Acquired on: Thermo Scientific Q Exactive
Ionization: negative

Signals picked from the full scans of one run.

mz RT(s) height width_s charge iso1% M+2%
207.994 153 3.5e4 38 - - -
99.009 154 1.6e5 7 - - -
190.037 154 1.3e5 7 - - -
191.020 154 9.6e4 10 - - -
77.015 154 5.9e4 35 - - -
176.981 154 5.0e4 45 - - -
129.893 154 2.8e4 7 - - -
192.959 155 1.7e5 45 - - -
160.935 155 1.6e5 4 - - -
173.968 155 1.5e5 5 - - -
197.958 155 1.5e5 40 - - -
254.939 155 8.2e4 8 - - -
200.961 155 7.2e4 5 - - -
319.140 155 6.7e4 6 - - -
167.989 155 4.9e4 9 - - -
194.956 155 4.6e4 43 - - -
169.070 155 4.5e4 20 - - -
199.964 155 4.1e4 4 - - -
180.860 155 4.0e4 5 - - -
234.931 155 3.3e4 39 - - -
159.939 155 3.2e4 4 - - -
202.958 155 2.9e4 2 - - -
130.889 155 2.2e5 9 - - -
252.942 155 2.2e5 7 - - -
279.039 155 1.3e5 7 - - -
257.819 155 9.3e4 4 - - -
255.822 155 8.9e4 4 - - -
251.945 155 5.7e4 8 - - -
132.946 155 4.6e4 9 - - -
128.892 156 2.2e5 8 - - -
132.886 156 7.3e4 9 - - -
258.921 156 5.4e4 7 - - -
96.962 156 5.4e4 9 - - -
356.915 156 4.3e4 15 - - -
281.036 156 4.2e4 7 - - -
194.906 156 3.7e4 4 - - -
96.960 156 3.5e4 6 - - -
128.999 156 3.2e5 5 - - -
130.996 156 2.2e5 5 - - -
164.838 156 1.4e5 6 - - -
94.965 156 1.3e5 17 - - -
166.836 156 1.1e5 7 - - -
302.066 156 1.0e5 18 - - -
79.957 156 9.7e4 8 - - -
307.112 156 9.6e4 4 - - -
142.051 156 5.8e4 63 - - -
76.012 156 3.4e4 44 - - -
102.028 156 3.1e4 7 - - -
225.026 157 3.1e5 5 - - -
223.029 157 2.9e5 5 - - -
159.905 157 2.2e5 4 - - -
322.077 157 2.1e5 4 - - -
150.056 157 1.9e5 19 - - -
166.835 157 1.5e5 6 - - -
122.976 157 9.6e4 5 - - -
150.887 157 7.8e4 9 - - -
168.832 157 5.8e4 6 - - -
304.063 157 5.2e4 8 - - -
321.081 157 5.2e4 3 - - -
319.056 157 5.1e4 5 - - -
261.055 157 4.2e4 5 - - -
218.965 157 4.2e4 8 - - -
165.981 157 4.1e4 5 - - -
195.087 157 3.7e4 12 - - -
153.031 157 3.6e4 59 - - -
132.993 157 3.4e4 11 - - -
125.024 157 3.3e4 10 - - -
331.919 157 3.3e4 7 - - -
230.997 157 3.2e4 3 - - -
176.998 157 2.8e4 3 - - -
335.171 157 2.7e4 5 - - -
244.100 158 3.2e5 3 - - -
132.900 158 2.6e5 5 - - -
141.070 158 2.4e5 5 - - -
124.988 158 2.1e5 8 - - -
99.009 158 2.1e5 21 - - -
137.892 158 2.0e5 4 - - -
112.988 158 1.6e5 10 - - -
186.925 158 1.5e5 3 - - -
166.051 158 1.4e5 19 - - -
111.009 158 1.3e5 9 - - -
280.076 158 8.8e4 3 - - -
243.103 158 8.0e4 3 - - -
152.884 158 7.5e4 9 - - -
204.043 158 7.5e4 8 - - -
119.976 158 7.5e4 9 - - -
166.833 158 7.2e4 11 - - -
83.049 158 7.1e4 18 - - -
97.965 158 7.0e4 4 - - -
218.207 158 6.9e4 4 - - -
138.056 158 6.7e4 10 - - -
197.897 158 6.6e4 7 - - -
220.107 158 6.0e4 5 - - -
332.916 158 5.1e4 8 - - -
138.890 158 4.2e4 5 - - -
317.059 158 4.1e4 3 - - -
243.062 158 3.5e4 9 - - -
248.973 158 3.4e4 39 - - -
155.046 158 3.2e4 13 - - -
186.958 158 3.0e4 2 - - -
